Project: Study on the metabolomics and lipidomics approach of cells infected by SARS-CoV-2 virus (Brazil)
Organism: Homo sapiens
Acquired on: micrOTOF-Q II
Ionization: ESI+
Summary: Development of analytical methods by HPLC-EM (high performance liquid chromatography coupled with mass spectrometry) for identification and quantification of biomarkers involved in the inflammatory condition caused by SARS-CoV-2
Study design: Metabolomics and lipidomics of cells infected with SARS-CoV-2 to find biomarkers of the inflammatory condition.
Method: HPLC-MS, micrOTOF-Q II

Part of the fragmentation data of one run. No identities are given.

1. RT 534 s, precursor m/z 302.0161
282.282; 100 / 264.267; 48 / 283.278; 40 / 91.049; 33 / 112.110; 29 / 300.311; 29 / 94.059; 28 / 120.076; 22 / 265.300; 22 / 284.319; 17 / 282.788; 12 / 282.124; 9 / 283.846; 9 / 284.089; 9 / 282.881; 6 / 285.227; 6 / 280.942; 4

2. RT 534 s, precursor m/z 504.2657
103.033; 100 / 361.277; 77 / 442.224; 62 / 105.065; 51 / 426.153; 50 / 341.183; 38 / 502.181; 38 / 429.308; 37 / 385.194; 36 / 324.001; 34 / 346.009; 34 / 363.289; 34 / 93.066; 32 / 133.099; 32 / 403.953; 32 / 302.031; 30 / 365.302; 30 / 392.321; 30 / 413.102; 30 / 487.162; 30 / 372.213; 28 / 405.954; 28 / 290.122; 25 / 301.248; 24 / 453.291; 24 / 319.183; 23 / 416.778; 23 / 271.173; 22

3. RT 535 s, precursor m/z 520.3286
520.330; 100 / 346.016; 48 / 363.017; 33 / 506.365; 31 / 518.102; 26 / 417.251; 25 / 419.941; 25 / 390.351; 24 / 344.254; 23 / 377.925; 23 / 344.051; 23 / 385.073; 23 / 461.109; 23 / 410.117; 21 / 480.192; 21 / 109.050; 20 / 285.067; 19 / 317.044; 19 / 486.927; 19 / 337.270; 19 / 105.063; 18 / 332.171; 18 / 481.237; 18 / 485.322; 18 / 391.228; 18 / 496.843; 18 / 505.302; 17 / 119.080; 16

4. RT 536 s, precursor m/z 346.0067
302.020; 100 / 258.023; 46 / 112.100; 27 / 97.072; 24 / 111.088; 22 / 95.057; 10 / 99.941; 9 / 99.095; 8 / 300.023; 8 / 98.079; 8 / 145.987; 8 / 346.002; 8 / 303.024; 7 / 234.245; 5 / 327.202; 5 / 100.079; 5 / 275.173; 5 / 132.981; 4 / 262.009; 4 / 114.997; 4

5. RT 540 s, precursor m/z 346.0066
302.019; 100 / 112.097; 51 / 113.101; 23 / 97.073; 22 / 258.024; 19 / 346.006; 16 / 99.094; 13 / 303.014; 10 / 259.035; 10 / 98.080; 10 / 172.018; 9 / 113.958; 7 / 114.008; 6 / 238.915; 6 / 329.294; 6 / 130.001; 6 / 111.084; 5 / 274.096; 5 / 157.967; 5 / 161.017; 5 / 328.165; 4 / 311.026; 4

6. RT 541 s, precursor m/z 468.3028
125.004; 100 / 104.103; 71 / 466.220; 42 / 451.298; 35 / 452.280; 35 / 440.090; 34 / 303.012; 32 / 293.237; 25 / 353.076; 25 / 465.196; 25 / 264.980; 24 / 109.062; 24 / 420.270; 24 / 388.127; 22 / 294.239; 21 / 98.975; 20 / 410.214; 19 / 413.322; 19 / 415.300; 19 / 433.320; 19 / 450.311; 19 / 358.189; 18 / 323.988; 17 / 378.010; 17 / 258.106; 16 / 363.076; 16 / 407.984; 15 / 413.667; 15

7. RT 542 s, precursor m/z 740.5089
599.500; 100 / 600.505; 48 / 601.503; 44 / 597.474; 20 / 109.099; 12 / 602.525; 9 / 381.979; 8 / 601.172; 7 / 602.669; 7 / 738.486; 7 / 303.025; 6 / 289.685; 6 / 345.993; 5 / 403.243; 5 / 397.372; 5 / 421.967; 5 / 326.122; 5 / 390.995; 5 / 606.974; 4 / 691.011; 4 / 293.093; 4 / 313.278; 4 / 666.383; 4 / 483.293; 4 / 607.957; 4

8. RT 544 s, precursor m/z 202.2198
142.160; 100 / 100.107; 80 / 143.158; 16 / 101.111; 15 / 146.191; 14 / 93.973; 10 / 98.099; 9 / 114.938; 9

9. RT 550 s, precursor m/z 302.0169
91.055; 100 / 214.185; 89 / 100.072; 84 / 283.163; 79 / 284.316; 69 / 255.019; 44 / 299.945; 36 / 193.240; 28 / 97.036; 26

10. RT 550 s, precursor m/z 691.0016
549.483; 100 / 550.481; 57 / 647.034; 47 / 389.978; 43 / 184.074; 35 / 315.071; 31 / 367.984; 31 / 106.001; 30 / 324.004; 29 / 605.394; 28 / 346.000; 27 / 513.337; 27 / 113.106; 26 / 137.098; 26 / 293.105; 25 / 313.264; 24 / 303.146; 23 / 580.191; 23 / 654.334; 23 / 185.069; 22 / 341.972; 22 / 555.061; 22 / 288.161; 22 / 354.117; 21 / 426.900; 21 / 672.554; 21 / 273.016; 21 / 349.958; 21

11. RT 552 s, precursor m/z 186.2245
130.158; 100 / 131.160; 15

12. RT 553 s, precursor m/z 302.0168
91.053; 100 / 113.062; 77 / 300.277; 77 / 97.078; 65 / 280.908; 58 / 193.068; 49 / 221.867; 13 / 64.039; 9

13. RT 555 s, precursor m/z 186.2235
130.154; 100 / 128.135; 30 / 131.163; 18 / 96.073; 12 / 126.126; 10

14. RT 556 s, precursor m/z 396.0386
379.321; 100 / 380.310; 33 / 126.998; 20 / 302.011; 19 / 394.126; 18 / 324.893; 17 / 101.069; 17 / 360.297; 17 / 102.061; 16 / 118.058; 16 / 339.258; 16 / 269.157; 15 / 103.034; 15 / 154.053; 14 / 315.102; 14 / 259.084; 14 / 96.057; 13 / 135.096; 13 / 123.011; 11 / 151.005; 11 / 357.233; 11 / 381.361; 11 / 377.229; 11 / 366.263; 10 / 380.955; 8 / 301.024; 8 / 339.756; 7 / 379.177; 4

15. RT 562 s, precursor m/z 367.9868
324.007; 100 / 264.975; 41 / 281.008; 28 / 350.302; 25 / 349.167; 20 / 313.232; 18 / 324.992; 17 / 111.117; 17 / 280.092; 17 / 279.084; 16 / 106.070; 15 / 331.256; 15 / 304.019; 15 / 325.180; 15 / 283.004; 14 / 150.975; 13 / 326.109; 12 / 281.970; 12 / 194.966; 11 / 262.981; 11 / 283.260; 10 / 296.086; 8 / 281.853; 5 / 296.817; 5 / 321.347; 5

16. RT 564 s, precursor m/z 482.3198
482.317; 100 / 104.103; 47 / 464.318; 19 / 98.983; 12 / 125.001; 10 / 105.102; 8 / 324.001; 7 / 368.973; 6 / 425.145; 6 / 339.279; 6 / 352.108; 5 / 140.039; 5 / 336.111; 5 / 373.947; 5 / 114.083; 5 / 410.200; 5 / 434.276; 5 / 137.100; 4 / 297.155; 4 / 393.914; 4 / 439.298; 4 / 109.097; 4 / 325.008; 4 / 441.108; 4 / 352.979; 4 / 444.080; 3 / 441.389; 3 / 346.015; 3

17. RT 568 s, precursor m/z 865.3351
521.336; 100 / 520.336; 45 / 522.327; 44 / 542.333; 26 / 465.180; 21 / 523.349; 18 / 374.012; 17 / 482.310; 17 / 338.273; 17 / 546.434; 16 / 674.272; 15 / 478.177; 15 / 544.337; 15 / 795.781; 14 / 393.014; 14 / 325.139; 13 / 529.058; 13 / 350.917; 12 / 502.303; 12 / 613.966; 12 / 567.349; 12 / 577.035; 12 / 353.160; 12 / 465.411; 12 / 540.541; 12 / 578.054; 11 / 621.998; 11 / 503.477; 11

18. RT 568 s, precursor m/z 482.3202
482.320; 100 / 104.105; 75 / 464.323; 26 / 91.052; 16 / 436.327; 16 / 106.051; 15 / 337.071; 14 / 427.248; 13 / 461.289; 12 / 404.203; 12 / 307.143; 11 / 335.075; 11 / 105.027; 11 / 271.073; 11 / 464.477; 11 / 466.319; 11 / 339.979; 10 / 411.177; 9 / 339.285; 9 / 184.084; 9 / 340.297; 9 / 385.321; 9 / 94.063; 8 / 383.962; 8 / 467.138; 8 / 295.217; 8 / 367.257; 8 / 324.147; 7

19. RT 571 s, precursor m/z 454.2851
313.276; 100 / 452.233; 21 / 314.273; 20 / 98.974; 7 / 282.276; 5 / 393.244; 5 / 124.994; 4

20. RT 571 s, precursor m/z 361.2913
302.023; 100 / 346.009; 31 / 112.103; 25 / 97.069; 17 / 130.976; 8 / 300.021; 8 / 258.047; 7 / 108.955; 5 / 303.025; 5 / 115.974; 5 / 95.056; 4 / 327.276; 4

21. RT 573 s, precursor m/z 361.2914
302.023; 100 / 346.013; 32 / 258.028; 23 / 112.105; 14 / 327.268; 14 / 300.019; 9 / 95.056; 8 / 145.121; 7 / 259.024; 5 / 350.853; 5 / 110.079; 5 / 303.043; 4 / 344.011; 4

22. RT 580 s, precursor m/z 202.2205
142.155; 100 / 100.107; 86 / 143.162; 44 / 156.165; 21 / 128.148; 17 / 155.968; 8 / 137.108; 8 / 149.176; 4

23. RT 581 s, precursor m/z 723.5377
723.537; 100 / 691.021; 14 / 664.464; 12 / 647.021; 8 / 721.565; 7 / 124.998; 5 / 364.262; 5 / 359.249; 5 / 361.262; 4 / 689.033; 4 / 584.496; 4 / 583.490; 4 / 665.483; 4 / 362.272; 4 / 146.982; 4 / 620.002; 4 / 361.093; 3 / 347.002; 3 / 389.993; 3 / 720.598; 3 / 107.088; 3 / 484.281; 3 / 518.299; 3 / 360.285; 2 / 692.638; 2 / 720.846; 2 / 263.982; 2 / 608.206; 2

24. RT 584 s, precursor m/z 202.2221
142.161; 100 / 100.109; 65 / 143.158; 27 / 102.093; 13

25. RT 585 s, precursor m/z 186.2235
130.155; 100 / 131.161; 19 / 117.080; 17 / 128.128; 15 / 160.093; 7

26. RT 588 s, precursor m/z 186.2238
130.159; 100 / 186.223; 19 / 131.167; 6 / 129.999; 5 / 130.932; 4

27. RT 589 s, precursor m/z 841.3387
497.339; 100 / 496.342; 91 / 104.106; 40 / 498.345; 30 / 478.329; 15 / 479.335; 12 / 534.322; 11 / 480.314; 10 / 518.347; 7 / 314.283; 6 / 258.106; 6 / 825.329; 5 / 824.484; 4 / 397.849; 4 / 497.565; 4 / 499.327; 4 / 505.691; 4

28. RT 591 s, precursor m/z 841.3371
496.341; 100 / 497.340; 89 / 104.105; 38 / 498.335; 23 / 479.317; 17 / 478.317; 15 / 480.339; 12 / 518.319; 10 / 534.286; 8 / 824.338; 7 / 105.104; 7 / 530.075; 7 / 825.331; 6 / 459.245; 5 / 491.717; 4 / 519.338; 4 / 538.327; 4

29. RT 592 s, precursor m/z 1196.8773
496.340; 100 / 1196.884; 62 / 497.342; 21 / 104.103; 19 / 701.551; 16 / 184.081; 14 / 518.324; 10 / 702.552; 8 / 478.331; 7 / 534.298; 7 / 459.250; 6 / 498.345; 6 / 105.105; 5 / 704.562; 4 / 703.593; 4

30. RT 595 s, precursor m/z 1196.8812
496.338; 100 / 1196.890; 52 / 497.348; 26 / 104.102; 26 / 184.074; 13 / 701.574; 13 / 478.321; 10 / 703.568; 9 / 518.335; 8 / 702.550; 7 / 496.497; 6 / 764.468; 5 / 704.582; 5 / 679.426; 4

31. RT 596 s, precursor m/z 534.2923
534.290; 100 / 475.225; 78 / 104.107; 47 / 476.230; 39 / 323.984; 12 / 265.212; 11 / 324.992; 10 / 330.225; 9 / 302.071; 9 / 390.272; 8 / 473.134; 8 / 408.028; 8 / 516.371; 8 / 346.015; 7 / 467.110; 7 / 262.231; 7 / 399.383; 7 / 112.114; 7 / 415.034; 7 / 314.185; 6 / 499.401; 6 / 477.226; 6 / 124.098; 6 / 531.387; 6 / 389.259; 5 / 396.933; 5 / 515.386; 5 / 397.275; 4

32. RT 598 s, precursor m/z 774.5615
774.553; 100 / 125.007; 9 / 184.076; 8 / 634.663; 7 / 756.545; 7 / 125.993; 6 / 717.343; 5 / 720.382; 5 / 544.320; 5 / 429.097; 5 / 460.340; 5 / 598.975; 5 / 773.022; 5 / 439.998; 4 / 757.522; 4 / 110.075; 4 / 501.262; 4 / 669.331; 4 / 403.438; 4 / 105.056; 4 / 437.295; 4 / 490.100; 4 / 496.300; 4 / 636.573; 4 / 460.245; 4 / 499.349; 3 / 635.527; 3 / 386.275; 3

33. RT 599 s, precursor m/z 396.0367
379.306; 100 / 112.099; 44 / 119.094; 44 / 387.763; 42 / 97.070; 39 / 361.135; 33 / 109.112; 31 / 319.166; 30 / 302.018; 27 / 119.031; 17 / 320.227; 15 / 332.381; 9

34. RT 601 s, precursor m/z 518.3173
459.254; 100 / 104.103; 93 / 504.341; 23 / 460.257; 21 / 124.990; 6 / 503.305; 6 / 461.263; 5 / 377.957; 5 / 414.970; 5 / 106.122; 5 / 390.001; 5 / 306.135; 5 / 355.292; 4 / 339.288; 4 / 148.063; 4

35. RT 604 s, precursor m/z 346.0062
302.018; 100 / 112.097; 93 / 99.090; 47 / 111.096; 44 / 303.039; 25 / 97.074; 21 / 116.980; 21 / 258.032; 19 / 98.980; 17 / 184.068; 17 / 136.973; 16 / 261.023; 16 / 301.805; 16 / 108.068; 14 / 170.017; 14 / 171.026; 13 / 299.027; 13 / 258.122; 13 / 116.000; 12 / 186.108; 12 / 131.976; 11 / 148.999; 10 / 144.978; 9 / 300.084; 8 / 300.361; 7 / 98.075; 6 / 257.870; 6 / 302.213; 5

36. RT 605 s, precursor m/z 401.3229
295.226; 100 / 277.212; 49 / 91.048; 29 / 366.301; 21 / 296.295; 20 / 347.388; 17 / 111.110; 15 / 365.311; 14 / 144.160; 14 / 295.331; 12 / 297.298; 11 / 95.050; 10 / 302.053; 10 / 113.099; 10 / 331.202; 10 / 111.064; 9 / 363.168; 8 / 278.214; 8 / 301.959; 8 / 156.099; 8 / 258.930; 7 / 252.852; 6 / 98.927; 5 / 318.319; 5 / 299.216; 5 / 279.814; 5

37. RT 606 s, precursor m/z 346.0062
302.018; 100 / 112.097; 54 / 303.025; 24 / 97.072; 20 / 111.097; 11 / 113.112; 10 / 261.004; 8 / 125.005; 8 / 327.200; 8 / 95.056; 8 / 282.929; 8 / 93.080; 7 / 250.242; 7 / 303.902; 7 / 346.003; 7 / 329.271; 6 / 132.074; 6 / 151.992; 6 / 98.977; 6 / 258.050; 6 / 344.187; 6 / 96.958; 6 / 258.265; 6 / 242.991; 6 / 158.010; 5 / 257.314; 4 / 302.860; 4

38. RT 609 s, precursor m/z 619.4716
619.478; 100 / 477.363; 71 / 125.000; 64 / 104.104; 34 / 184.072; 27 / 602.473; 15 / 105.066; 12 / 600.367; 11 / 333.239; 10 / 392.367; 10 / 313.265; 9 / 601.427; 9 / 176.981; 9 / 361.296; 9 / 593.993; 9 / 478.359; 9 / 363.846; 8 / 602.312; 8 / 617.442; 8 / 109.098; 8 / 341.303; 8 / 605.301; 8 / 617.303; 8 / 459.252; 7 / 539.292; 7 / 544.322; 7 / 562.235; 7 / 364.244; 7

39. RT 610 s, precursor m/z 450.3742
145.124; 100 / 101.049; 19 / 140.014; 17 / 365.830; 15 / 112.074; 14 / 284.215; 14 / 427.289; 13 / 343.251; 12 / 436.403; 12 / 365.338; 11 / 346.835; 8 / 405.268; 7 / 122.100; 7

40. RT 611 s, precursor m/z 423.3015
423.301; 100 / 421.175; 11 / 305.190; 5 / 403.318; 4 / 420.991; 4 / 309.153; 4 / 217.908; 3 / 363.175; 3 / 273.220; 3 / 361.354; 2 / 363.789; 2 / 421.447; 1 / 411.125; 1 / 397.009; 1 / 411.227; 1

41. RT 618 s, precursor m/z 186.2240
130.161; 100 / 128.145; 30 / 129.145; 22 / 132.155; 20 / 131.035; 12 / 130.094; 5

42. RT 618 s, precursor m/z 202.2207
142.158; 100 / 100.110; 59 / 101.111; 30 / 195.154; 9 / 96.944; 8 / 144.163; 7 / 86.087; 7 / 184.189; 7 / 146.146; 6 / 90.085; 6 / 143.162; 6

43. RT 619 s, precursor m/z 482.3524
482.356; 100 / 341.305; 60 / 104.106; 43 / 124.996; 12 / 342.306; 8 / 480.329; 7 / 324.134; 6 / 98.973; 5 / 159.163; 4 / 343.299; 4 / 105.108; 4 / 445.376; 3 / 183.145; 3 / 464.324; 3 / 476.370; 3 / 311.316; 3 / 422.802; 3 / 333.244; 3 / 389.960; 3

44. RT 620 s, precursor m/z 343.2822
327.196; 100 / 302.018; 96 / 111.082; 87 / 265.267; 84 / 262.271; 79 / 159.079; 76 / 283.161; 68 / 134.991; 63 / 112.088; 60 / 280.064; 60 / 119.098; 59 / 133.080; 59 / 97.947; 56 / 156.086; 54 / 325.074; 49 / 258.031; 46 / 97.068; 43 / 264.265; 41 / 99.084; 37 / 328.655; 19 / 280.227; 12

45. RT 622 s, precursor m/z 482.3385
341.302; 100 / 104.102; 27 / 342.306; 12 / 124.998; 8 / 421.256; 7 / 98.982; 6

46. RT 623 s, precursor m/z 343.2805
264.264; 100 / 112.101; 92 / 111.094; 58 / 97.072; 36 / 302.024; 35 / 324.068; 28 / 299.004; 27 / 118.938; 25 / 113.134; 23 / 131.972; 21 / 301.016; 21 / 301.719; 21 / 250.237; 21 / 268.055; 19 / 285.170; 18 / 330.729; 18 / 131.063; 16 / 304.177; 15 / 265.721; 14 / 295.296; 10 / 124.907; 8 / 220.084; 5 / 265.123; 5

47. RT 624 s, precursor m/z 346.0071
302.021; 100 / 258.031; 59 / 97.068; 53 / 112.097; 37 / 99.087; 27 / 115.969; 16 / 259.014; 15 / 102.113; 14 / 111.080; 14 / 145.988; 14 / 109.069; 14 / 264.275; 14 / 158.017; 13 / 118.976; 13 / 327.205; 13 / 303.032; 12 / 261.028; 11 / 344.225; 11 / 116.998; 11 / 305.191; 10 / 127.977; 8 / 344.013; 8 / 115.124; 6 / 301.842; 6 / 325.380; 5 / 200.083; 4 / 304.676; 4

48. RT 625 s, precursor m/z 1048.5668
529.073; 100 / 1030.566; 37 / 1048.579; 30 / 703.562; 29 / 530.070; 22 / 1031.555; 17 / 496.331; 15 / 1032.555; 15 / 704.581; 11 / 725.545; 11 / 184.072; 11 / 666.484; 10 / 685.586; 9 / 723.570; 7 / 503.504; 6 / 727.529; 6 / 531.091; 5 / 741.543; 5 / 668.458; 4 / 725.765; 4 / 726.587; 4 / 1029.523; 4

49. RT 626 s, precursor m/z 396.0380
379.315; 100 / 380.252; 96 / 345.999; 89 / 357.132; 82 / 126.032; 62 / 366.294; 49 / 377.456; 33 / 394.128; 29 / 288.094; 18 / 353.002; 18 / 302.079; 16 / 320.910; 13 / 393.922; 11

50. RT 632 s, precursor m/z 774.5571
774.564; 100 / 124.993; 13 / 184.087; 7 / 98.979; 5 / 726.518; 5 / 364.325; 4 / 461.190; 4 / 371.109; 4 / 390.293; 4 / 551.353; 4 / 756.616; 4 / 464.357; 3 / 501.241; 3 / 385.288; 3 / 633.562; 3 / 476.324; 3 / 637.690; 3 / 722.467; 3 / 509.293; 3 / 636.537; 3 / 391.276; 3 / 463.256; 3 / 725.555; 3 / 729.142; 3 / 771.449; 2 / 618.053; 2 / 419.252; 2 / 647.082; 2

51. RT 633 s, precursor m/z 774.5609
774.572; 100 / 385.281; 13 / 184.074; 12 / 656.385; 9 / 315.180; 7 / 121.064; 7 / 379.758; 7 / 513.331; 7 / 693.409; 7 / 757.471; 6 / 132.944; 6 / 95.085; 6 / 125.015; 6 / 546.370; 6 / 739.458; 6 / 521.341; 5 / 661.069; 5 / 508.279; 5 / 529.332; 5 / 724.852; 4 / 741.722; 4 / 759.440; 4 / 772.370; 4 / 338.292; 4 / 761.412; 4 / 742.024; 4 / 526.271; 4 / 655.413; 4
